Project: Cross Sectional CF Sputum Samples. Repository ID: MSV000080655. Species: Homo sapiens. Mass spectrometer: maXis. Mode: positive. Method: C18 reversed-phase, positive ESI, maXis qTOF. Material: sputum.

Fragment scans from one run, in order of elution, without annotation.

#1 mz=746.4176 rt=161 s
70-100%: 746.4184. 30-70%: 592.3405. 10-30%: 112.0482,126.0590,127.0839,129.1088,136.0640,137.0425,155.0829,156.0851,201.1145,229.0891,244.1318,252.1326,253.1349,283.1772,283.1962,349.1875,398.2410,477.2780,493.2103,495.2957,496.2909,567.7880,593.3419,631.3563,632.3447,728.4185.

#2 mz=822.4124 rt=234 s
70-100%: 822.4142. 30-70%: 471.2558. 10-30%: 100.0514,102.0557,138.0684,186.1194,222.1351,229.1613,244.0915,312.1938,326.1811,330.1620,344.1525,344.1909,352.1579,373.1848,382.1505,401.1917,443.2560,443.3525,504.2753,510.3586,529.2385,540.2506,628.1992,629.3337,820.8982. 0-10%: 240.1014.

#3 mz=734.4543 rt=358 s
70-100%: 437.1915. 30-70%: 438.1947. 10-30%: 93.0480,129.0999,136.0855,152.9823,175.0584,227.1796,345.1343,359.3335,413.8447,416.9457,439.2090,514.7785,532.2164,589.1260. 0-10%: 156.0762,184.0748,204.0374,226.0783,243.1112,295.2132,321.2791,427.1826,437.2626,450.9403,470.9044,612.1205.

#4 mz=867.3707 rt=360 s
70-100%: 453.1677. 10-30%: 437.1882,438.1971,454.1708,455.1673. 0-10%: 45.9125,120.0791,136.0808,227.0745,270.1025,400.2086,436.2651,451.2354,453.2209,453.8912,454.1072,455.2234,466.9908,494.0229,527.2470,564.7933,589.0241,601.8154,656.7776,742.9918,759.0464,829.9962,844.2487.

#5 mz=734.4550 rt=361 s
70-100%: 437.1920. 10-30%: 102.0537,120.0835,135.0046,140.0728,157.1333,165.0604,176.0591,185.1605,198.1232,200.1402,201.1257,213.1612,214.0793,215.1044,216.0851,247.8264,323.0736,356.1297,405.1872,437.1042,437.3329,438.1952,439.2072,440.1977,495.7520,581.2053,598.1440.

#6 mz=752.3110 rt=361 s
70-100%: 437.1892. 30-70%: 438.1939. 10-30%: 143.1171,157.0585,286.1504,338.1080,437.2478,439.1887,575.4160. 0-10%: 186.1166,191.1182,288.8535,295.1582,296.1085,335.1764,335.2148,337.3271,343.2015,386.1956,396.1466,401.0561,438.2535,439.1981,505.0817,535.7117,605.1851,653.2823,681.4853.

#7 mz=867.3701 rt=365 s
70-100%: 453.1668. 10-30%: 454.1680,455.1654. 0-10%: 130.0683,150.9726,156.0835,162.1617,169.0998,171.1091,184.9712,186.0922,236.1289,259.1118,354.0433,357.8124,375.1227,411.9982,437.1940,449.2361,450.1762,451.1046,452.0002,454.7234,456.1706,457.1664,457.1775,531.2717,623.3108.

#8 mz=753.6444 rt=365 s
70-100%: 437.1902. 10-30%: 136.0748,337.1077,343.1925,438.1951. 0-10%: 101.0860,120.0682,137.0798,155.1263,187.1405,187.1758,188.1399,230.1464,266.1120,285.1356,301.1757,307.2782,323.7100,415.2123,438.2730,439.1951,440.1980,445.2296,490.2979,490.4064,531.2075,656.0240,676.8643.

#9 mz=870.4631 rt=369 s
70-100%: 453.1665. 30-70%: 454.1702. 10-30%: 86.0956,101.0722,317.1521,390.1794,435.1287,437.1925,438.1902,453.2511,455.1755,456.1776,475.2673,484.1669,556.1956,562.2740,718.3984,829.9800. 0-10%: 252.9066,266.2809,312.9637,327.2501,368.7093,548.2866,591.0433,668.1321,703.3328,740.2696.

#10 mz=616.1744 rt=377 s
70-100%: 616.1749. 30-70%: 557.1548. 10-30%: 111.0813,124.9351,259.0994,337.2724,437.1945,438.1945,457.2621,558.1713,614.1849. 0-10%: 119.0880,159.1208,164.0610,194.9965,200.0730,201.1176,283.0218,402.9460,404.2560,441.1165,496.2309,498.1456,498.2212,539.1320,556.0316,559.1716,614.3525.

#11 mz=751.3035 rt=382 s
70-100%: 337.1032,437.1931. 10-30%: 106.8565,147.9954,171.1171,219.9010,335.0822,337.1445,338.2996,369.1447,484.2345,561.9301. 0-10%: 54.9881,159.0030,219.1087,332.1665,339.2398,349.1049,379.3510,416.2059,450.3412,502.2628,511.3655,533.3362,590.1061,599.1419,625.0150,671.0540.

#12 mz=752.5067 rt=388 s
70-100%: 437.1898. 30-70%: 337.1051,338.3051. 10-30%: 184.0737,251.1597,303.1249,438.1982. 0-10%: 101.0661,120.0771,194.0842,199.1461,249.1239,286.1303,292.1506,316.3206,353.9202,357.1250,367.2259,386.2117,404.2198,405.1636,412.9595,430.1008,487.7208,515.2302,517.0950,570.1499,638.9578.

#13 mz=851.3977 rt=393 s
70-100%: 437.1921. 30-70%: 438.1938. 10-30%: 808.0026. 0-10%: 116.0640,135.0026,140.0684,168.0677,175.9989,176.0569,182.9844,184.0724,299.1787,315.8474,354.2947,377.7733,394.1836,435.1416,436.8809,439.1931,447.2211,464.8336,468.2429,499.2532,500.2491,518.3153,543.1974,706.3339,790.3697.

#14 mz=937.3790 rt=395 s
70-100%: 437.1931. 10-30%: 438.1958,518.3164,519.3235. 0-10%: 104.1059,168.0392,242.1855,271.1397,292.0930,295.1451,343.6921,353.4007,383.2057,384.1324,389.2298,399.0510,439.2009,440.6782,440.8577,512.2651,517.7645,520.3317,521.3314,660.4316,686.3109,759.1956,775.1743,804.3802.

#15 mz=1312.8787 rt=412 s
70-100%: 438.2969. 10-30%: 439.3002,875.5881,876.5882. 0-10%: 155.0472,199.0563,284.3007,318.9495,420.2810,436.7349,440.3071,441.3145,442.2995,460.2724,877.5947,878.5952.

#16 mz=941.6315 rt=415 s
70-100%: 502.3297,504.3391. 30-70%: 480.3423,503.3294,505.3417. 10-30%: 104.1062,417.2281,445.2675,460.2748,461.2904,482.2568,482.3595,506.3452,507.2665,508.2723. 0-10%: 172.9998,225.1379,365.3010,385.2943,399.2037,421.1889,438.2914,439.3021,443.2496,446.2743,503.2881,522.3532,545.3502.

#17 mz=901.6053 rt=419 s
70-100%: 438.2933,464.3122. 30-70%: 465.3168. 10-30%: 104.1051,117.0941,155.0116,173.0224,210.9065,227.1797,284.2978,309.2681,310.3129,337.1633,420.2860,421.2542,438.3542,445.2773,460.2663,472.2775,480.3412,489.3072,502.3209,502.3787,532.3453,544.3384,570.9099,584.4169,585.8158.

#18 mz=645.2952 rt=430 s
70-100%: 465.2329. 30-70%: 466.2389. 10-30%: 175.1110,178.0697,187.0754,195.0020,225.2094,264.3252,275.1676,286.8808,286.9857,287.0391,287.9930,305.0081,329.2310,345.2416,354.3205,366.3123,367.3253,387.2399,430.2617,435.2200,471.3102,486.3916,499.2600,505.3103,526.2873,626.4173.

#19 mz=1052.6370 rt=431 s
70-100%: 452.3141. 30-70%: 453.3165. 10-30%: 184.0708,341.3034,452.3882,480.3120,494.3609. 0-10%: 56.9136,109.1019,198.0451,203.2232,280.2999,281.3052,298.3119,358.4447,435.3096,482.3176,483.3200,490.3424,504.3097,513.2632,518.3659,533.2993,570.2850,580.9183,623.3125,783.5565,878.7727.

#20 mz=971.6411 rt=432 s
70-100%: 341.3023. 30-70%: 482.3269,490.3268. 10-30%: 104.1084,130.0571,185.1255,302.1945,310.3035,336.3204,339.1298,452.3158,472.3221,482.2352,486.2773,491.3264,494.3741,495.3674,496.3742,504.3044,506.3744,513.3406,532.3539,548.2893,583.3260,645.3856,737.3406,856.0215,910.5292.

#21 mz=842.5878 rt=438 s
70-100%: 546.3503. 30-70%: 487.2794,547.3544. 10-30%: 146.9809,548.3579. 0-10%: 104.1125,164.9841,184.0695,243.1082,336.1310,341.3024,342.3024,350.1159,382.4588,412.2368,459.2832,466.2357,488.2841,489.2851,491.0059,518.3526,525.3688,526.2964,546.4650,547.4246,570.2735,801.0682,832.4274.

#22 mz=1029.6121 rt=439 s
70-100%: 504.3033,546.3491,548.2947. 30-70%: 505.3105,547.3539,549.2958. 10-30%: 341.3035,462.2576,487.2777,524.3728,546.4567. 0-10%: 184.0783,274.1595,375.8821,386.9662,415.7762,417.2367,443.2563,449.1566,460.5400,461.2600,462.7781,482.3293,505.3952,506.3131,525.4037,548.3613,570.2767.

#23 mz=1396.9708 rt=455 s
70-100%: 466.3278. 10-30%: 467.3319,532.3685,931.6437,932.6613. 0-10%: 104.1055,155.0101,198.0508,327.0021,387.7878,440.3069,466.4283,468.3431,474.1456,488.3087,494.3615,510.3834,511.3868,512.3190,533.3725,534.3606,548.3519,550.3788,573.3615,933.6578,936.7072,939.0938,989.5682.

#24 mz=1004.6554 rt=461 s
70-100%: 492.3441. 30-70%: 510.3910,514.3284. 10-30%: 184.0830,198.0507,341.3152,471.2817,474.3260,488.3167,490.3331,493.3422,494.3511,496.3440,508.3742,509.3792,510.2902,511.3908,512.3973,515.3252,516.3362,535.2977,536.2979,536.4094. 0-10%: 351.3146,391.7870,520.2460,538.3221,889.4124.

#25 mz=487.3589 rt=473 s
70-100%: 487.3599. 10-30%: 107.9898,125.1419,144.9305,154.9211,155.0102,164.0076,168.0392,180.0836,195.0076,222.2154,233.1664,242.2412,301.9909,325.2180,331.2216,336.3244,377.2826,382.2334,389.2142,427.2405,484.2065,484.3115,484.7491. 0-10%: 255.1595,320.9053,415.4075,446.2643.

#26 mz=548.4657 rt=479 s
70-100%: 270.2771. 30-70%: 219.1725. 10-30%: 88.0770,104.0903,168.0419,186.9479,208.0020,219.0207,220.1764,270.3385,271.2822,309.3278,323.9111,326.1870,461.2575,489.2769,548.4736. 0-10%: 108.0911,119.0824,151.0340,193.0141,204.1428,205.1182,209.9609,256.8295,278.2798,487.2715,545.9670.

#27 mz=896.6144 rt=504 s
70-100%: 520.3743. 30-70%: 521.3788. 10-30%: 155.0089,367.3812,522.3803,564.3388. 0-10%: 86.0958,142.0242,146.9817,149.1248,176.8334,348.3683,349.3641,361.3474,473.2940,478.3345,479.3507,502.3593,503.3651,504.4429,506.2903,520.4521,523.4011,542.3486,555.2687,565.3442,566.3455,839.5923.

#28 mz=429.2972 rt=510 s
70-100%: 429.2954. 10-30%: 103.0665,108.0910,120.0803,297.7360. 0-10%: 96.0849,97.1065,98.9134,105.0619,109.0666,142.9485,155.0126,194.1258,199.0872,222.9122,239.1262,241.2088,273.2616,301.1347,306.7317,311.2990,329.7579,333.2761,339.1703,369.1332,372.1759,386.1844,414.8605.

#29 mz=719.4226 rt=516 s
70-100%: 184.0722,719.4242. 10-30%: 326.1364,363.2852,379.2858,659.2905. 0-10%: 84.0913,141.0629,159.0793,160.0827,185.0756,275.1248,313.0975,325.1320,337.2218,361.2781,365.2701,393.2287,460.2969,475.2124,506.3209,527.3417,539.1829,582.2468,590.3408,701.2968,704.5435,717.5624.

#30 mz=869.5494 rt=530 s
70-100%: 553.2534. 30-70%: 554.2551. 10-30%: 104.1065,127.0573,184.0704,325.0139,337.0927,337.1164,338.1023,379.2623,447.2207,448.1927,467.2678,472.2605,493.5424,496.7672,519.3356,554.0930,554.8279,555.2477,555.4775,556.2664,605.5533,664.6483,695.4501,754.5944,757.5044,810.5718.

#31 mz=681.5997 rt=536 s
70-100%: 365.3024. 30-70%: 339.2854,366.3062. 10-30%: 184.0698,337.1035,363.2974,367.3117. 0-10%: 109.0959,113.1316,146.9791,153.1671,155.1812,158.9581,167.1773,200.0171,309.0134,337.1376,337.2770,338.1096,340.2859,341.1506,343.3193,354.1902,365.1495,365.3608,379.2471,471.3843,643.4945.

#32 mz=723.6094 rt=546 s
70-100%: 365.3021. 30-70%: 366.3058. 10-30%: 184.0737,381.2962,382.2957. 0-10%: 129.0323,133.0922,185.0733,186.0790,191.8778,257.8370,286.3593,300.2868,332.6777,363.2840,365.1874,365.3771,367.3029,385.2291,391.3147,465.2406,469.1120,469.3445,541.4194,666.4789,667.3979,697.6429,721.5660.

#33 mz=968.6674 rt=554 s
70-100%: 548.4052. 10-30%: 376.4090,549.4081,592.3686. 0-10%: 171.0134,173.0183,363.2298,376.3874,379.0805,394.3964,407.3158,492.4171,516.3502,530.3985,548.5161,551.4124,552.5969,570.4451,571.3820,574.1688,593.3728,754.5290,766.5703,780.5518,781.5793,782.5816,819.5109,954.7242.

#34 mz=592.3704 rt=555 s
70-100%: 531.3207. 30-70%: 104.1063,167.9781,184.0712,590.4490,592.3694. 10-30%: 86.0940,86.1124,121.1384,124.9382,155.0119,176.0650,233.0765,281.2894,299.2651,355.3699,376.3726,412.3831,453.1817,465.2453,473.2684,532.3227,532.4127,533.3345,562.2614,568.2354,589.4020,589.5541.

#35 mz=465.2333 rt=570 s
70-100%: 465.2304. 10-30%: 149.1307,160.0301. 0-10%: 53.9290,98.9808,120.0490,155.0103,176.9919,180.9598,184.8906,196.0446,211.0021,219.1502,219.9838,228.9633,242.2542,242.8854,259.1636,268.1726,280.8658,281.1424,284.3044,294.3263,312.3244,366.2671,389.3596,403.1964,449.8062.

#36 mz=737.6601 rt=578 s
70-100%: 393.3335. 10-30%: 184.0726,185.0787,367.3185,368.3182,394.3386. 0-10%: 125.0954,165.0533,179.1168,181.0215,212.7816,254.1257,283.2565,300.1322,344.3601,352.1729,365.8262,369.3266,391.1743,391.3216,392.3132,423.2198,557.4902,681.4824,682.4879,734.4718,735.4749,735.5398.

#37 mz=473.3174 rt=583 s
70-100%: 305.1289,361.1913. 30-70%: 249.0652,306.1303,362.1953,417.2501. 10-30%: 363.1956,419.2541. 0-10%: 56.9633,98.9868,105.0336,134.0988,135.1160,147.1168,160.9621,192.0655,226.2583,229.0944,248.0433,251.0535,258.1377,307.1318,329.1633,362.2609,365.3170,375.9099,396.3578,453.3721.

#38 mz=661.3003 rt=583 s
70-100%: 643.2873. 30-70%: 177.0896. 10-30%: 184.1023,185.0773,188.1133,221.1532,227.1353,366.1419,383.3232,414.2705,435.2334,465.2390,466.2337,481.5689,509.3188,594.3696,621.3015,644.2977,661.2937. 0-10%: 189.9308,190.1051,206.0990,211.1467,311.2156,435.2708,520.8325,530.0920,645.3672.

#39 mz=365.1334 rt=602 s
70-100%: 196.8693,198.0509,281.1122. 30-70%: 90.9754,98.0474,108.0663,162.0482,252.7583,285.1328,306.1856,363.2448,363.2979,363.3282.

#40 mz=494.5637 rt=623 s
70-100%: 494.5641. 10-30%: 253.0392,270.3145. 0-10%: 90.9716,127.1088,162.0446,162.9960,177.0104,184.0697,184.8869,190.0210,211.0409,231.0586,237.0774,242.2892,254.0304,328.1214,337.0979,363.1805,365.1684,373.6773,375.7823,378.1212,387.9174,401.7382,437.2383,437.5169,442.5293.

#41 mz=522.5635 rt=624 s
70-100%: 522.5626. 10-30%: 121.0987,135.0047,147.0103,158.9683,184.8849,198.8628,210.0729,213.0627,268.0517,270.2748,276.1378,278.1102,294.9775,298.3570,354.0996,405.7520,465.2230,465.9007,508.5237,520.5774. 0-10%: 102.0859,104.0070,242.2812,244.9620,288.2797,391.2363,478.5491.

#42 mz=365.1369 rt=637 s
70-100%: 80.9477,90.9793,128.9535,173.0970,174.0634,199.1747,226.9496,280.1536,339.9806,348.2556,363.1961. 30-70%: 112.0433,117.0664,163.0030,196.8724,201.0335,283.1395,284.1539,287.1981,320.1835,335.1412,349.1874,363.2264.

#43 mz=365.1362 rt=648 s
70-100%: 90.9771,119.0882. 30-70%: 149.0180,158.9582,160.0327,166.9512,184.8863,204.0577,225.1084,239.1482,307.1781,319.1384,335.1738,363.3361.

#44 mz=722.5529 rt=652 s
70-100%: 722.5572. 10-30%: 87.0430,104.1069,146.9845,158.9660,184.0730,185.8926,188.0264,190.0215,202.1459,208.8827,210.9189,216.9211,226.9510,302.8943,317.0116,326.2095,340.2965,355.9291,382.7559,426.9710,449.2285,450.2292,509.1000,661.4256,661.5330,677.5456,719.5181.

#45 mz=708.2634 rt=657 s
70-100%: 667.2378. 30-70%: 668.2432,669.2332. 10-30%: 551.3125,670.2440,671.2188,685.2438,687.2554,705.5004. 0-10%: 84.0788,96.8916,105.0031,157.0168,162.9946,233.0272,235.1319,278.1899,288.1050,315.0641,333.0708,383.1092,433.1106,607.3896,608.3854,613.1719,651.2138,706.4966,708.2584.

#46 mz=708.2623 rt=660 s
70-100%: 667.2336. 30-70%: 668.2391,669.2318. 10-30%: 117.0941,162.9959,163.0746,184.0748,184.8769,226.9491,249.9563,258.9554,284.2639,289.2021,291.1560,296.2732,341.2917,413.8490,434.1467,478.2365,539.7646,593.2639,607.0851,607.3915,611.1819,670.2360,671.2169,685.2567,706.5132.

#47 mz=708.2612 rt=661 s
70-100%: 667.2329. 30-70%: 668.2361,669.2310,708.2669. 10-30%: 226.9521,663.4528,669.3292,677.4447,687.2479,688.2496,705.4872,705.5939. 0-10%: 134.9979,140.0918,216.9162,221.1410,262.9374,316.3703,368.8279,369.0035,423.8982,445.3142,487.9362,491.9669,591.4883,664.4567,670.2390,685.3270.

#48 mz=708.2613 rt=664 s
70-100%: 667.2346. 30-70%: 668.2401,669.2309. 10-30%: 670.2401,685.2451,708.2617. 0-10%: 75.9407,85.1023,117.0961,163.0565,218.9207,278.1904,334.0708,338.8329,371.1635,418.1275,433.1170,434.1209,445.0491,466.2735,551.3271,651.2046,652.1980,663.4482,671.2182,687.2487,695.2386,705.4985.

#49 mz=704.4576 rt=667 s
70-100%: 667.2370,704.4604. 30-70%: 162.9965,184.0723,206.8935,449.2342,465.2307,702.6107. 10-30%: 87.9765,107.0461,117.0881,120.0928,203.0428,209.0349,216.9265,216.9550,220.9585,265.2708,281.8301,303.0465,311.9986,323.8225,365.8383,376.8168,396.2001,501.4186,517.1242,669.2219.

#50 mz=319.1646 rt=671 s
70-100%: 319.1656. 30-70%: 213.1129. 10-30%: 143.0552,144.0842,149.0733,158.1016,176.1171,184.0854,197.1059,212.1059,214.1117,215.0897,217.2233,237.1125,238.1078,244.1254,278.1396. 0-10%: 123.0423,135.0022,175.0555,233.0809,250.2104,261.1091,262.1122,263.1077,301.1617,302.1388,317.1161.

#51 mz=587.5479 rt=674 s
70-100%: 587.5453. 10-30%: 81.0711,86.0958,90.9736,134.0206,138.0572,184.0699,184.8923,208.8880,216.1005,216.9214,220.9492,226.9496,229.0507,230.0386,244.8351,264.2708,273.1209,306.8716,314.0027,323.1319,348.2296,371.2224,400.9979,449.2391,459.3257,525.1604,539.5024.
